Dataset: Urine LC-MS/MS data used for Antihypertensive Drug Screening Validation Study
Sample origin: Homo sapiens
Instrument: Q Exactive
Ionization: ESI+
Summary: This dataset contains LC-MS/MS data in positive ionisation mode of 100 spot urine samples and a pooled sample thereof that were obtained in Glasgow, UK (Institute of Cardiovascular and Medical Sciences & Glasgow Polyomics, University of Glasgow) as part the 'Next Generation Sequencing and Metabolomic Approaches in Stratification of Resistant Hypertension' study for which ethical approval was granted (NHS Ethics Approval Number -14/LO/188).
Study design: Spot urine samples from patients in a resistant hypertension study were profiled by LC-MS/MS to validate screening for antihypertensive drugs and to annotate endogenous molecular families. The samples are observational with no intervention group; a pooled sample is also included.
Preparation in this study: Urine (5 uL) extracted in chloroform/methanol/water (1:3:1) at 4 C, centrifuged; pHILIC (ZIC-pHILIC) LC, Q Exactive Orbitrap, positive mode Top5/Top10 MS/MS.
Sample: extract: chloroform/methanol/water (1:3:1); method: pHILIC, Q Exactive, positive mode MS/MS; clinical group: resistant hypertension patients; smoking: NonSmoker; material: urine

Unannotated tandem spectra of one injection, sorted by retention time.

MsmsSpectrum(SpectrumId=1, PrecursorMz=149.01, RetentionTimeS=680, mzs=np.array([62.9294, 73.0649, 125.9974]), intensities=np.array([46, 11, 100]))

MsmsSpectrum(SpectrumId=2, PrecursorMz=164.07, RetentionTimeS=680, mzs=np.array([58.9981, 60.0266, 71.0599, 82.0137, 100.0241, 111.0963, 118.0347, 119.0164, 123.0402, 141.0505, 148.0219]), intensities=np.array([2, 1, 1, 5, 100, 2, 64, 3, 16, 13, 2]))

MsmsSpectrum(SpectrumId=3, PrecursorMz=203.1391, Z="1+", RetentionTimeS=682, mzs=np.array([56.0499, 67.0545, 70.0651, 84.0810, 85.0642, 98.0961, 116.1066, 126.0903, 130.0867, 143.1187, 161.1277, 167.1172, 172.0964, 203.1381]), intensities=np.array([5, 7, 12, 100, 3, 59, 1, 2, 13, 21, 13, 2, 1, 76]))

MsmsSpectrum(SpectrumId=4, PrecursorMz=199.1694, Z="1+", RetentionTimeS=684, mzs=np.array([53.0023, 55.0547, 56.9651, 69.0700, 71.0492, 74.0964, 83.0851, 89.0587, 111.1164, 158.1549]), intensities=np.array([8, 14, 2, 100, 2, 2, 2, 2, 76, 3]))

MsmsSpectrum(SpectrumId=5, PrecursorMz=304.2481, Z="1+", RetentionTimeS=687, mzs=np.array([53.0026, 55.0546, 69.0698, 83.0858, 111.1172, 171.0775, 172.0794, 199.1703]), intensities=np.array([5, 12, 73, 3, 100, 2, 3, 14]))

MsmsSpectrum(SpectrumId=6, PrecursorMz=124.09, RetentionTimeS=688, mzs=np.array([53.0023, 63.9855, 83.0600, 106.0319, 107.0163, 110.0488, 124.0867]), intensities=np.array([6, 5, 20, 14, 5, 3, 100]))

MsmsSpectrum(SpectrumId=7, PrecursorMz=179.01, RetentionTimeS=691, mzs=np.array([65.9287, 70.9238, 95.9443, 96.1068, 96.9570, 114.9676, 121.0647]), intensities=np.array([6, 5, 6, 6, 100, 33, 11]))

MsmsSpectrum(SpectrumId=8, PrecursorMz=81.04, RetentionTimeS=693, mzs=np.array([53.0389, 53.9977, 54.0342, 69.8789]), intensities=np.array([3, 29, 100, 4]))

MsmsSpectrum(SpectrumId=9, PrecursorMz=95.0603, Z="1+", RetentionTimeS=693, mzs=np.array([53.9978, 54.0343, 67.0289, 68.0496, 95.0600]), intensities=np.array([100, 56, 4, 16, 80]))

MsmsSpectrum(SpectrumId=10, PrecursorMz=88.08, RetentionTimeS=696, mzs=np.array([54.0779, 60.0809, 61.0904, 70.0650, 71.0497, 88.0761]), intensities=np.array([1, 2, 1, 51, 1, 100]))

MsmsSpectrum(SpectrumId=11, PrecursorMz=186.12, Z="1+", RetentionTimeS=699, mzs=np.array([57.9598, 62.9294, 70.0649, 72.0810, 82.0652, 96.0808, 98.0960, 103.9554, 116.8949, 121.9665, 125.1076, 140.1184, 144.9816]), intensities=np.array([2, 91, 3, 5, 3, 3, 2, 3, 3, 100, 4, 6, 25]))

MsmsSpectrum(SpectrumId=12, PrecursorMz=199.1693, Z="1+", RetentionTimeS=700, mzs=np.array([53.0027, 55.0544, 57.0700, 69.0700, 74.0963, 83.0850, 111.1164, 158.1529]), intensities=np.array([10, 13, 1, 100, 1, 5, 69, 3]))

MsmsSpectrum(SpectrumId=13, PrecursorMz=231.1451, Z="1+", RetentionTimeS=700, mzs=np.array([56.0497, 60.0447, 66.9025, 67.0543, 69.0699, 82.0652, 84.0810, 85.0650, 86.0959, 107.0603, 109.0763, 126.0929, 126.1023, 127.0870, 129.1015, 130.0867, 144.1127, 168.1133, 172.1071, 189.1374, 214.1199, 231.1466]), intensities=np.array([7, 3, 1, 8, 2, 2, 96, 2, 6, 2, 4, 3, 11, 26, 4, 9, 9, 2, 6, 2, 9, 100]))

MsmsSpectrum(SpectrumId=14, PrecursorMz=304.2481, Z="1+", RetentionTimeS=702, mzs=np.array([53.0028, 55.0548, 69.0700, 71.0492, 83.0851, 111.1164, 199.1686]), intensities=np.array([5, 11, 76, 3, 3, 100, 12]))

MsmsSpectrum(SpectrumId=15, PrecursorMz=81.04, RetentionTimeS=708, mzs=np.array([53.9977, 54.0343, 58.9256]), intensities=np.array([18, 100, 3]))

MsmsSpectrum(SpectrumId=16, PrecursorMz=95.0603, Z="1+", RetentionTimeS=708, mzs=np.array([50.9030, 53.9978, 54.0343, 68.0496, 95.0602]), intensities=np.array([2, 100, 56, 20, 86]))

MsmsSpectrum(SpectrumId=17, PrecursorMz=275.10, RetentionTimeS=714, mzs=np.array([62.9819, 112.0735, 125.0705, 128.9528, 144.9929, 168.9455, 234.0772]), intensities=np.array([2, 7, 1, 29, 33, 4, 100]))

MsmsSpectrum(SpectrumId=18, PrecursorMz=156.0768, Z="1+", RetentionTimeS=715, mzs=np.array([51.0574, 58.0655, 65.0382, 83.0607, 93.0445, 95.0601, 96.0559, 104.1014, 110.0717, 138.0662, 144.8524, 156.0775]), intensities=np.array([3, 8, 3, 24, 5, 9, 100, 4, 65, 52, 4, 37]))

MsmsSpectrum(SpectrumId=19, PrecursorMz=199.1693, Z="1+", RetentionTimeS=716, mzs=np.array([53.0023, 55.0548, 57.0704, 69.0700, 71.0492, 83.0851, 105.0692, 111.1163, 158.1549]), intensities=np.array([8, 16, 1, 100, 1, 3, 1, 68, 2]))

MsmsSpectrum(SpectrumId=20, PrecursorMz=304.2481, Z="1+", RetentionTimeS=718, mzs=np.array([53.0024, 55.0544, 69.0700, 71.0491, 83.0850, 111.1164, 199.1686]), intensities=np.array([6, 9, 67, 1, 3, 100, 14]))

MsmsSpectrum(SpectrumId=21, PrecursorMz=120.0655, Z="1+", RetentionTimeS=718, mzs=np.array([56.0499, 58.0654, 74.0602, 86.0210, 102.0547, 102.0909]), intensities=np.array([75, 5, 100, 5, 42, 27]))

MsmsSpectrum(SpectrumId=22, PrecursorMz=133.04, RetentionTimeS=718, mzs=np.array([57.0336, 64.9273, 73.0104, 88.0209, 88.0588, 90.0547, 91.0582, 104.9997, 105.9397, 109.9492, 123.9648, 130.1402, 133.0434]), intensities=np.array([4, 19, 16, 27, 6, 47, 100, 5, 4, 32, 5, 4, 56]))

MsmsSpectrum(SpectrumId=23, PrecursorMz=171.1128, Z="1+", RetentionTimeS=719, mzs=np.array([55.0546, 56.0497, 57.0575, 61.9771, 72.0446, 83.0599, 83.0850, 84.0809, 89.0707, 96.0683, 108.0805, 111.0919, 113.1068, 113.9110, 125.1078, 127.8968, 154.0866, 171.1134]), intensities=np.array([7, 2, 12, 1, 17, 2, 3, 10, 8, 2, 12, 3, 2, 1, 99, 1, 5, 100]))

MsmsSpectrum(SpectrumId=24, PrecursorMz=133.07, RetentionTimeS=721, mzs=np.array([57.0336, 58.9990, 64.9272, 73.0110, 80.9921, 87.0556, 88.0218, 88.0525, 88.0588, 90.0552, 91.0213, 91.0518, 91.0580, 91.9383, 93.0129, 109.9490, 115.0331, 115.0694, 123.9648]), intensities=np.array([2, 1, 11, 9, 1, 2, 11, 1, 6, 48, 2, 14, 100, 2, 1, 13, 2, 2, 4]))

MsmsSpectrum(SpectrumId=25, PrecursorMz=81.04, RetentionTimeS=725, mzs=np.array([50.0023, 53.9977, 54.0343]), intensities=np.array([4, 33, 100]))

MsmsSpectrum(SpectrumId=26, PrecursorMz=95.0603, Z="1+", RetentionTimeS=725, mzs=np.array([53.9977, 54.0343, 67.0294, 68.0496, 95.0600]), intensities=np.array([100, 60, 4, 7, 89]))

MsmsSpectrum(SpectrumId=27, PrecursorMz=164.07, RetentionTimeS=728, mzs=np.array([58.9981, 67.0309, 77.0083, 82.0138, 88.0479, 100.0241, 118.0347, 123.0403, 141.0512]), intensities=np.array([2, 1, 2, 3, 2, 100, 82, 15, 8]))

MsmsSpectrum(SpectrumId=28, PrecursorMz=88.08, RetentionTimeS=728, mzs=np.array([57.0451, 70.0649, 71.0492, 71.0605]), intensities=np.array([6, 100, 4, 5]))

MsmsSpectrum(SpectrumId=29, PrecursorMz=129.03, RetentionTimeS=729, mzs=np.array([56.0497, 83.0606]), intensities=np.array([11, 100]))

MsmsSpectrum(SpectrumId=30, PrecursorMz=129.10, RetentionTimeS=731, mzs=np.array([56.0498, 83.0600]), intensities=np.array([13, 100]))

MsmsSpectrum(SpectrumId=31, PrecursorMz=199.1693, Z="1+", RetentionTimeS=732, mzs=np.array([53.0024, 55.0544, 57.0700, 69.0701, 71.0492, 74.0964, 83.0851, 111.1165]), intensities=np.array([13, 13, 2, 100, 2, 1, 3, 76]))

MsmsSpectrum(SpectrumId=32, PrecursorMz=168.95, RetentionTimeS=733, mzs=np.array([62.9819, 95.0601, 96.0443, 97.0757, 100.0754, 123.0556, 128.9541, 146.9686, 156.8762]), intensities=np.array([10, 3, 2, 2, 2, 22, 100, 2, 2]))

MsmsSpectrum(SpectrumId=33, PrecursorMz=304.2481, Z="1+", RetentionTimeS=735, mzs=np.array([53.0024, 55.0544, 57.0700, 69.0700, 83.0851, 111.1164, 199.1686]), intensities=np.array([6, 13, 1, 76, 3, 100, 14]))

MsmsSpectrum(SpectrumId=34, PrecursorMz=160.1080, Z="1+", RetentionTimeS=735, mzs=np.array([55.0544, 56.0497, 59.0493, 60.0558, 72.0805, 82.0652, 83.0485, 100.0754, 101.0597, 106.9711, 118.0872, 160.1082]), intensities=np.array([32, 13, 3, 7, 27, 5, 6, 53, 38, 4, 6, 100]))

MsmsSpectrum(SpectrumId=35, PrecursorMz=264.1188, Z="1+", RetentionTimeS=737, mzs=np.array([73.0283, 90.0548, 91.0535, 132.0765, 264.1195]), intensities=np.array([6, 47, 3, 100, 74]))

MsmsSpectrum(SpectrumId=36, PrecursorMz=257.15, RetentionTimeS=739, mzs=np.array([58.0655, 72.0810, 90.0912, 123.0107, 152.1655, 169.1540, 212.0952, 212.1164]), intensities=np.array([4, 10, 5, 12, 3, 3, 100, 2]))

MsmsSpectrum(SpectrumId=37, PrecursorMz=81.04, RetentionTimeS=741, mzs=np.array([52.9723, 53.9977, 54.0343]), intensities=np.array([4, 19, 100]))

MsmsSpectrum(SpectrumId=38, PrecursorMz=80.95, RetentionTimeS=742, mzs=np.array([53.9977, 54.0344, 75.9558, 80.9479]), intensities=np.array([32, 100, 4, 11]))

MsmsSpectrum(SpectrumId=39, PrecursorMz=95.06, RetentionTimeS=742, mzs=np.array([53.9977, 54.0342, 68.0496, 95.0600]), intensities=np.array([100, 70, 18, 91]))

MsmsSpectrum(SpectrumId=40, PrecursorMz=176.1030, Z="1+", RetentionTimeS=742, mzs=np.array([53.0023, 60.0558, 70.0649, 70.9221, 71.0492, 77.8901, 88.0753, 112.9462, 130.0977, 134.0816, 176.1027]), intensities=np.array([3, 18, 19, 3, 66, 4, 4, 4, 59, 5, 100]))
